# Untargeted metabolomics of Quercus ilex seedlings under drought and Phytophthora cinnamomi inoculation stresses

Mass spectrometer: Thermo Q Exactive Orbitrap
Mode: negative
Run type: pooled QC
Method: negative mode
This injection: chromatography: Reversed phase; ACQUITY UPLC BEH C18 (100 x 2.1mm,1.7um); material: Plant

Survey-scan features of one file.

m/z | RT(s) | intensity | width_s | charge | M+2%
498.243 | 392 | 5.1e5 | 4 | - | -
621.274 | 392 | 4.5e5 | 3 | - | -
415.197 | 393 | 3.1e6 | 4 | 1 | -
483.185 | 393 | 2.4e6 | 5 | 1 | -
511.145 | 393 | 1.7e6 | 3 | 1 | -
385.187 | 393 | 1.4e6 | 3 | - | -
512.203 | 393 | 1.4e6 | 4 | - | -
453.175 | 393 | 7.6e5 | 3 | - | -
551.271 | 394 | 3.8e6 | 4 | 1 | -
387.145 | 394 | 2.8e6 | 4 | 1 | -
435.223 | 394 | 2.0e6 | 4 | 1 | -
543.208 | 394 | 1.9e6 | 5 | 1 | -
501.138 | 394 | 1.3e6 | 4 | 1 | -
619.259 | 394 | 1.3e6 | 5 | 1 | -
503.212 | 394 | 1.2e6 | 4 | - | -
487.182 | 394 | 8.5e5 | 3 | - | -
315.145 | 394 | 8.4e5 | 4 | - | -
407.171 | 394 | 8.2e5 | 3 | - | -
433.150 | 394 | 7.7e5 | 5 | - | -
639.228 | 394 | 5.9e5 | 4 | - | -
539.213 | 394 | 5.4e5 | 5 | - | -
507.227 | 394 | 5.4e5 | 3 | - | -
753.513 | 394 | 5.4e5 | 3 | - | -
629.281 | 394 | 4.4e5 | 3 | - | -
489.268 | 395 | 3.1e6 | 4 | 1 | -
601.250 | 395 | 1.6e6 | 5 | 1 | -
565.250 | 395 | 1.6e6 | 4 | 1 | -
485.166 | 395 | 1.5e6 | 3 | - | -
547.239 | 395 | 1.5e6 | 6 | - | -
243.124 | 395 | 1.2e6 | 4 | - | -
407.192 | 395 | 1.1e6 | 4 | - | -
450.206 | 395 | 5.5e5 | 9 | - | -
411.252 | 395 | 5.1e5 | 3 | - | -
537.255 | 395 | 4.8e5 | 3 | - | -
319.077 | 395 | 4.5e5 | 8 | - | -
615.245 | 396 | 2.6e6 | 4 | - | -
511.239 | 396 | 2.2e6 | 6 | 1 | -
559.218 | 396 | 2.0e6 | 4 | 1 | 39
555.245 | 396 | 1.9e6 | 3 | 1 | -
557.223 | 396 | 1.7e6 | 4 | 1 | -
685.250 | 396 | 1.7e6 | 3 | 1 | -
535.239 | 396 | 1.4e6 | 4 | 1 | -
475.180 | 396 | 7.8e5 | 5 | - | -
491.213 | 396 | 7.2e5 | 4 | - | -
623.232 | 396 | 7.1e5 | 3 | - | -
539.234 | 396 | 7.1e5 | 5 | - | -
385.150 | 396 | 7.0e5 | 5 | - | -
226.927 | 396 | 7.0e5 | 14 | - | -
523.239 | 396 | 5.8e5 | 4 | - | -
579.227 | 396 | 5.7e5 | 6 | - | -
483.151 | 396 | 4.9e5 | 3 | - | -
585.122 | 396 | 4.4e5 | 3 | - | -
615.266 | 396 | 4.4e5 | 5 | - | -
112.982 | 396 | 2.8e6 | 40 | - | -
545.187 | 396 | 1.7e6 | 3 | 1 | -
431.156 | 396 | 1.5e6 | 3 | - | -
573.217 | 396 | 1.4e6 | 3 | - | -
555.133 | 396 | 9.9e5 | 3 | - | -
102.932 | 396 | 5.1e5 | 14 | - | -
645.181 | 396 | 4.8e5 | 4 | - | -
487.216 | 397 | 3.3e6 | 4 | 1 | -
455.213 | 397 | 2.5e6 | 4 | - | -
535.161 | 397 | 2.3e6 | 3 | 1 | -
489.232 | 397 | 1.9e6 | 3 | - | -
575.232 | 397 | 1.5e6 | 4 | 1 | -
327.229 | 397 | 1.2e6 | 3 | - | -
355.082 | 397 | 8.3e5 | 3 | - | -
397.114 | 397 | 7.9e5 | 3 | - | -
605.222 | 397 | 5.4e5 | 4 | - | -
469.075 | 397 | 4.9e5 | 4 | - | -
289.166 | 397 | 4.8e5 | 3 | - | -
273.077 | 398 | 2.9e6 | 4 | 1 | -
529.192 | 398 | 2.6e6 | 4 | - | -
597.125 | 398 | 2.5e6 | 4 | 1 | -
449.203 | 398 | 2.3e6 | 7 | - | -
216.928 | 398 | 8.6e5 | 15 | - | -
597.179 | 398 | 7.2e5 | 5 | - | -
525.197 | 398 | 4.3e5 | 10 | - | -
581.186 | 399 | 1.4e6 | 4 | 1 | -
467.192 | 399 | 1.1e6 | 7 | 1 | -
513.231 | 399 | 1.1e6 | 5 | 1 | -
723.118 | 399 | 9.7e5 | 4 | 1 | -
527.212 | 399 | 9.4e5 | 6 | 1 | -
555.227 | 399 | 6.9e5 | 4 | - | -
631.239 | 399 | 6.7e5 | 4 | - | -
677.112 | 399 | 5.9e5 | 3 | - | -
431.098 | 399 | 4.6e5 | 6 | - | -
537.218 | 399 | 4.4e5 | 3 | - | -
521.223 | 400 | 4.9e6 | 4 | 1 | 26
433.208 | 400 | 3.1e6 | 3 | 1 | -
513.197 | 400 | 2.0e6 | 5 | 1 | -
525.255 | 400 | 1.1e6 | 5 | 1 | -
543.171 | 400 | 1.1e6 | 6 | - | -
511.145 | 400 | 1.1e6 | 3 | - | -
559.202 | 400 | 1.1e6 | 3 | - | -
557.091 | 400 | 7.4e5 | 3 | - | -
415.159 | 400 | 5.8e5 | 7 | - | -
577.250 | 400 | 5.5e5 | 10 | 1 | -
289.035 | 400 | 5.5e5 | 3 | - | -
603.096 | 400 | 5.2e5 | 3 | - | -
501.196 | 400 | 5.0e5 | 5 | - | -
567.114 | 400 | 2.8e6 | 4 | 1 | -
589.250 | 400 | 2.6e6 | 4 | 1 | -
601.213 | 400 | 1.8e6 | 4 | 1 | -
619.201 | 400 | 1.7e6 | 3 | 1 | -
551.271 | 400 | 1.6e6 | 5 | - | -
487.161 | 400 | 1.6e6 | 4 | 1 | -
551.213 | 400 | 1.2e6 | 4 | - | -
457.172 | 400 | 1.1e6 | 3 | - | -
531.223 | 400 | 9.0e5 | 3 | - | -
639.135 | 400 | 8.7e5 | 3 | - | -
403.028 | 400 | 7.8e5 | 3 | - | -
579.207 | 400 | 7.3e5 | 3 | - | -
422.284 | 400 | 7.0e5 | 6 | - | -
479.213 | 400 | 6.8e5 | 5 | - | -
745.307 | 400 | 6.0e5 | 4 | 1 | -
657.239 | 400 | 5.8e5 | 3 | - | -
405.213 | 400 | 5.3e5 | 9 | - | -
601.154 | 400 | 4.9e5 | 3 | - | -
533.224 | 400 | 4.6e5 | 8 | - | -
393.176 | 401 | 4.7e6 | 4 | 1 | -
461.164 | 401 | 4.3e6 | 4 | 1 | -
627.135 | 401 | 2.5e6 | 6 | 1 | -
263.129 | 401 | 2.0e6 | 3 | - | -
517.228 | 401 | 1.6e6 | 7 | 1 | -
565.250 | 401 | 1.5e6 | 5 | 1 | -
297.074 | 401 | 1.5e6 | 4 | - | -
245.139 | 401 | 1.2e6 | 4 | - | -
475.180 | 401 | 1.1e6 | 5 | 1 | -
407.192 | 401 | 9.8e5 | 5 | - | -
213.113 | 401 | 9.5e5 | 3 | - | -
319.056 | 401 | 8.8e5 | 3 | - | -
445.149 | 401 | 7.1e5 | 4 | - | -
565.152 | 401 | 6.8e5 | 5 | - | -
266.919 | 401 | 6.7e5 | 13 | - | -
375.275 | 401 | 4.9e5 | 6 | - | -
98.939 | 401 | 4.8e5 | 16 | - | -
265.105 | 402 | 1.9e6 | 3 | - | -
569.223 | 402 | 9.7e5 | 5 | 1 | -
341.100 | 402 | 7.2e5 | 3 | - | -
535.202 | 402 | 6.1e5 | 4 | - | -
357.134 | 402 | 4.6e5 | 3 | - | -
225.074 | 402 | 4.4e5 | 3 | - | -
547.239 | 403 | 3.0e6 | 4 | 1 | -
573.234 | 403 | 9.3e5 | 3 | - | -
131.944 | 403 | 7.3e5 | 13 | - | -
421.208 | 403 | 7.2e5 | 3 | - | -
599.234 | 403 | 6.9e5 | 4 | - | -
443.228 | 403 | 6.2e5 | 5 | - | -
384.935 | 404 | 4.7e6 | 16 | - | -
645.274 | 404 | 2.7e6 | 3 | 1 | -
445.244 | 404 | 2.2e6 | 4 | 1 | -
551.176 | 404 | 1.1e6 | 3 | - | -
503.177 | 404 | 1.1e6 | 3 | - | -
520.909 | 404 | 1.0e6 | 16 | - | -
519.114 | 404 | 9.4e5 | 3 | - | -
629.258 | 404 | 7.8e5 | 3 | - | -
471.129 | 404 | 6.5e5 | 4 | - | -
567.257 | 404 | 4.9e5 | 2 | - | -
553.229 | 405 | 4.2e6 | 4 | 1 | -
431.192 | 405 | 3.7e6 | 5 | 1 | -
417.176 | 405 | 2.6e6 | 4 | 1 | -
585.234 | 405 | 2.6e6 | 3 | - | -
597.125 | 405 | 2.2e6 | 3 | - | -
495.162 | 405 | 1.7e6 | 3 | - | -
569.164 | 405 | 1.6e6 | 2 | - | -
415.197 | 405 | 1.6e6 | 7 | 1 | -
581.187 | 405 | 1.5e6 | 4 | - | -
621.216 | 405 | 1.4e6 | 4 | 1 | -
471.187 | 405 | 1.1e6 | 3 | - | -
489.177 | 405 | 8.3e5 | 3 | - | -
341.124 | 405 | 7.8e5 | 3 | - | -
533.260 | 405 | 6.0e5 | 4 | - | -
455.171 | 405 | 4.7e5 | 6 | - | -
375.166 | 405 | 4.7e5 | 5 | - | -
637.211 | 405 | 4.6e5 | 6 | - | -
463.218 | 405 | 2.8e6 | 6 | 1 | -
579.227 | 405 | 2.4e6 | 5 | 1 | -
535.239 | 405 | 1.6e6 | 5 | 1 | -
643.239 | 405 | 1.4e6 | 4 | 1 | -
523.218 | 405 | 1.2e6 | 3 | - | -
598.418 | 405 | 7.8e5 | 3 | - | -
509.203 | 405 | 5.8e5 | 15 | - | -
557.186 | 405 | 5.6e5 | 4 | - | -
471.166 | 406 | 3.6e6 | 4 | 1 | -
531.206 | 406 | 1.3e6 | 6 | 1 | -
387.166 | 406 | 1.1e6 | 3 | - | -
523.239 | 406 | 9.9e5 | 5 | - | -
317.160 | 406 | 9.7e5 | 5 | - | -
972.561 | 406 | 9.6e5 | 3 | 1 | -
509.166 | 406 | 7.6e5 | 4 | - | -
462.167 | 406 | 7.0e5 | 3 | - | -
112.819 | 406 | 6.7e5 | 7 | - | -
585.159 | 406 | 5.6e5 | 3 | - | -
908.517 | 407 | 2.1e6 | 4 | 1 | 26
93.069 | 407 | 1.6e6 | 3 | - | -
93.067 | 407 | 1.4e6 | 3 | - | -
790.578 | 407 | 1.3e6 | 3 | 1 | -
902.564 | 407 | 6.4e5 | 5 | 1 | -
481.229 | 407 | 6.3e5 | 6 | - | -
956.546 | 407 | 5.4e5 | 3 | - | -
922.533 | 408 | 3.4e6 | 6 | 1 | 20
549.255 | 408 | 2.6e6 | 6 | 1 | -
501.177 | 408 | 2.1e6 | 4 | 1 | -
92.955 | 408 | 2.0e6 | 3 | - | -
853.577 | 408 | 1.9e6 | 4 | 1 | -
589.248 | 408 | 1.2e6 | 4 | 1 | -
443.192 | 408 | 8.7e5 | 7 | - | -
489.104 | 409 | 7.9e5 | 4 | 1 | -
213.113 | 409 | 6.5e5 | 3 | - | -
615.169 | 409 | 5.7e5 | 3 | - | -
593.244 | 409 | 5.1e5 | 5 | - | -
557.164 | 409 | 3.2e6 | 9 | 1 | 5
581.317 | 409 | 1.3e6 | 4 | 1 | -
613.229 | 409 | 1.2e6 | 3 | - | -
477.198 | 409 | 1.2e6 | 5 | 1 | 29
641.167 | 409 | 9.6e5 | 8 | 1 | -
603.244 | 409 | 9.3e5 | 5 | 1 | -
543.206 | 409 | 9.3e5 | 3 | - | -
459.187 | 409 | 9.2e5 | 14 | - | -
467.323 | 409 | 8.9e5 | 4 | - | -
625.151 | 409 | 6.6e5 | 8 | - | -
599.274 | 409 | 4.4e5 | 4 | - | -
585.234 | 410 | 2.9e6 | 5 | - | -
477.234 | 410 | 2.9e6 | 4 | 1 | -
551.177 | 410 | 1.9e6 | 3 | 1 | -
631.239 | 410 | 1.3e6 | 6 | - | -
583.239 | 410 | 1.1e6 | 12 | 1 | -
557.260 | 410 | 1.0e6 | 4 | 1 | -
505.230 | 410 | 9.2e5 | 7 | 1 | 64
619.164 | 410 | 5.6e5 | 3 | - | -
653.221 | 410 | 4.7e5 | 3 | - | -
421.281 | 411 | 2.5e6 | 7 | 1 | -
395.147 | 411 | 1.4e6 | 3 | - | -
587.250 | 411 | 1.2e6 | 3 | - | -
577.211 | 411 | 1.1e6 | 6 | 1 | -
493.208 | 411 | 1.0e6 | 6 | 1 | -
241.108 | 411 | 8.3e5 | 4 | - | -
641.281 | 411 | 7.9e5 | 4 | 1 | -
567.265 | 411 | 7.6e5 | 6 | - | -
551.212 | 411 | 7.3e5 | 4 | - | -
561.195 | 411 | 5.6e5 | 4 | - | -
405.213 | 411 | 5.0e5 | 3 | - | -
499.182 | 412 | 3.9e6 | 4 | 1 | -
489.268 | 412 | 2.9e6 | 5 | 1 | -
569.259 | 412 | 1.1e6 | 4 | 1 | -
214.145 | 412 | 1.1e6 | 3 | - | -
429.153 | 412 | 1.0e6 | 4 | - | -
547.203 | 412 | 7.9e5 | 6 | 1 | -
465.176 | 412 | 7.7e5 | 3 | - | -
555.245 | 412 | 7.6e5 | 7 | 1 | -
503.213 | 412 | 7.1e5 | 5 | - | -
367.152 | 412 | 6.9e5 | 3 | - | -
671.292 | 412 | 6.7e5 | 4 | - | -
567.170 | 412 | 6.6e5 | 6 | 1 | -
483.208 | 412 | 5.7e5 | 6 | - | -
811.318 | 412 | 5.5e5 | 3 | - | -
583.218 | 413 | 1.3e6 | 4 | - | -
645.274 | 413 | 8.7e5 | 6 | 1 | -
435.223 | 413 | 7.1e5 | 4 | - | -
181.087 | 413 | 6.2e5 | 5 | - | -
581.223 | 413 | 5.8e5 | 4 | - | -
513.160 | 413 | 5.3e5 | 4 | - | -
573.232 | 413 | 5.0e5 | 3 | - | -
577.286 | 414 | 3.3e6 | 9 | 1 | 6
443.228 | 414 | 2.7e6 | 4 | 1 | -
419.192 | 414 | 2.3e6 | 4 | 1 | -
413.145 | 414 | 1.9e6 | 4 | - | -
511.216 | 414 | 1.6e6 | 4 | 1 | -
495.164 | 414 | 1.5e6 | 7 | - | -
473.182 | 414 | 1.4e6 | 3 | - | -
553.229 | 414 | 1.4e6 | 4 | 1 | -
579.207 | 414 | 1.3e6 | 3 | - | -
241.144 | 414 | 1.0e6 | 3 | - | -
481.133 | 414 | 7.3e5 | 3 | - | -
625.249 | 414 | 7.2e5 | 7 | 1 | -
419.098 | 414 | 7.0e5 | 3 | - | -
379.270 | 414 | 6.0e5 | 5 | - | -
207.066 | 414 | 5.2e5 | 5 | - | -
579.265 | 414 | 5.2e5 | 7 | - | -
508.200 | 414 | 5.1e5 | 7 | - | -
487.180 | 414 | 4.4e5 | 7 | - | -
553.286 | 414 | 4.1e6 | 4 | 1 | -
621.274 | 414 | 1.2e6 | 4 | - | -
495.244 | 414 | 1.1e6 | 4 | - | -
595.239 | 414 | 9.1e5 | 4 | - | -
591.138 | 414 | 8.9e5 | 8 | 1 | -
515.176 | 414 | 7.4e5 | 4 | - | -
577.122 | 414 | 6.7e5 | 6 | 1 | -
541.229 | 414 | 5.2e5 | 4 | - | -
481.208 | 415 | 3.6e6 | 4 | 1 | -
495.187 | 415 | 2.4e6 | 4 | 1 | -
585.255 | 415 | 2.4e6 | 4 | 1 | -
609.125 | 415 | 1.7e6 | 5 | 1 | -
595.201 | 415 | 1.4e6 | 4 | 1 | -
281.103 | 415 | 1.1e6 | 3 | - | -
569.354 | 415 | 8.7e5 | 6 | 1 | -
529.192 | 415 | 8.1e5 | 4 | - | -
547.239 | 415 | 6.7e5 | 19 | 1 | -
527.212 | 415 | 6.6e5 | 6 | - | -
549.196 | 415 | 5.2e5 | 7 | - | -
503.192 | 415 | 5.0e5 | 4 | - | -
565.229 | 415 | 4.9e5 | 3 | - | -
585.218 | 416 | 4.9e6 | 3 | 1 | -
489.104 | 416 | 2.5e6 | 4 | 1 | -
513.231 | 416 | 2.5e6 | 4 | 1 | -
405.176 | 416 | 1.9e6 | 4 | - | -
571.239 | 416 | 1.3e6 | 4 | 1 | -
475.124 | 416 | 1.1e6 | 3 | - | -
517.132 | 416 | 8.6e5 | 3 | - | -
463.255 | 416 | 6.8e5 | 5 | - | -
266.919 | 416 | 6.8e5 | 10 | - | -
607.201 | 416 | 6.5e5 | 4 | - | -
531.243 | 416 | 5.8e5 | 4 | - | -
413.181 | 416 | 5.3e5 | 4 | - | -
597.255 | 416 | 5.2e5 | 4 | - | -
216.013 | 416 | 5.1e5 | 158 | - | -
271.061 | 417 | 4.6e6 | 3 | 1 | -
523.218 | 417 | 1.9e6 | 4 | 1 | -
653.244 | 417 | 9.9e5 | 4 | 1 | -
535.275 | 417 | 7.7e5 | 4 | - | -
440.313 | 417 | 6.4e5 | 3 | - | -
631.202 | 417 | 6.2e5 | 5 | 1 | -
601.229 | 417 | 4.8e5 | 11 | 1 | -
533.241 | 417 | 4.5e5 | 3 | - | -
531.223 | 417 | 4.4e5 | 3 | - | -
551.271 | 418 | 1.8e6 | 4 | 1 | -
443.132 | 418 | 1.8e6 | 4 | - | -
329.139 | 418 | 1.4e6 | 3 | - | -
509.145 | 418 | 1.2e6 | 2 | - | -
435.224 | 418 | 7.2e5 | 3 | - | -
489.177 | 418 | 5.8e5 | 5 | - | -
535.181 | 418 | 5.8e5 | 4 | - | -
603.169 | 418 | 5.3e5 | 3 | - | -
535.238 | 418 | 5.0e5 | 4 | - | -
517.171 | 418 | 5.0e5 | 3 | - | -
471.166 | 418 | 4.8e5 | 3 | - | -
481.229 | 418 | 4.9e6 | 4 | 1 | -
537.234 | 418 | 1.9e6 | 5 | 1 | -
461.239 | 418 | 1.8e6 | 5 | - | -
489.198 | 418 | 1.1e6 | 12 | 1 | -
509.242 | 418 | 9.0e5 | 14 | - | -
539.156 | 418 | 8.4e5 | 3 | - | -
615.207 | 418 | 5.8e5 | 8 | 1 | -
603.244 | 418 | 5.4e5 | 4 | - | -
413.267 | 418 | 5.0e5 | 11 | - | -
619.259 | 418 | 4.9e5 | 3 | - | -
629.186 | 418 | 4.8e5 | 3 | - | -
483.187 | 419 | 2.9e6 | 4 | 1 | -
112.982 | 419 | 2.4e6 | 31 | - | -
549.216 | 419 | 2.0e6 | 4 | 1 | -
489.268 | 419 | 1.7e6 | 20 | 1 | -
535.203 | 419 | 1.6e6 | 3 | 1 | -
711.396 | 419 | 1.2e6 | 4 | - | -
333.109 | 419 | 9.4e5 | 3 | - | -
439.291 | 419 | 8.7e5 | 4 | - | -
589.248 | 419 | 8.2e5 | 4 | 1 | -
587.232 | 419 | 7.5e5 | 5 | 1 | -
511.181 | 419 | 6.5e5 | 5 | - | -
178.978 | 419 | 4.4e5 | 60 | - | -
575.196 | 420 | 4.4e6 | 5 | 1 | -
479.192 | 420 | 3.1e6 | 4 | 1 | -
461.203 | 420 | 2.4e6 | 5 | 1 | -
939.642 | 420 | 2.3e6 | 4 | 1 | 51
1017.658 | 420 | 2.1e6 | 3 | 1 | -
152.978 | 420 | 2.0e6 | 30 | - | -
1035.616 | 420 | 1.2e6 | 4 | 1 | 21
1001.642 | 420 | 1.1e6 | 3 | 1 | -
559.179 | 420 | 8.7e5 | 5 | - | -
105.520 | 420 | 6.5e5 | 2 | - | -
105.522 | 420 | 6.2e5 | 2 | - | -
248.947 | 420 | 6.2e5 | 62 | - | -
520.247 | 420 | 5.9e5 | 5 | - | -
421.244 | 420 | 5.4e5 | 4 | - | -
567.208 | 421 | 4.4e6 | 4 | 1 | -
635.195 | 421 | 2.3e6 | 4 | 1 | -
567.244 | 421 | 1.5e6 | 7 | 1 | -
445.208 | 421 | 1.3e6 | 4 | 1 | -
541.192 | 421 | 7.8e5 | 4 | - | -
657.276 | 421 | 6.0e5 | 6 | - | -
248.950 | 421 | 5.9e5 | 25 | - | -
589.190 | 421 | 5.4e5 | 3 | - | -
569.354 | 422 | 2.2e6 | 4 | 1 | -
513.197 | 422 | 2.2e6 | 4 | 1 | -
567.172 | 422 | 1.3e6 | 5 | 1 | -
809.302 | 422 | 1.3e6 | 4 | 1 | -
567.114 | 422 | 1.0e6 | 3 | 1 | -
637.341 | 422 | 9.8e5 | 4 | - | -
627.190 | 422 | 7.7e5 | 3 | - | -
201.113 | 422 | 7.1e5 | 3 | - | -
579.227 | 422 | 5.9e5 | 3 | - | -
405.213 | 422 | 4.9e5 | 7 | - | -
433.208 | 423 | 1.4e6 | 5 | 1 | -
251.090 | 423 | 1.3e6 | 4 | - | -
511.239 | 423 | 1.2e6 | 3 | - | -
523.239 | 423 | 1.1e6 | 7 | 1 | -
473.202 | 423 | 9.4e5 | 6 | 1 | -
419.229 | 423 | 4.6e5 | 6 | - | -
637.248 | 423 | 2.0e6 | 4 | 1 | -
487.218 | 423 | 1.1e6 | 6 | 1 | -
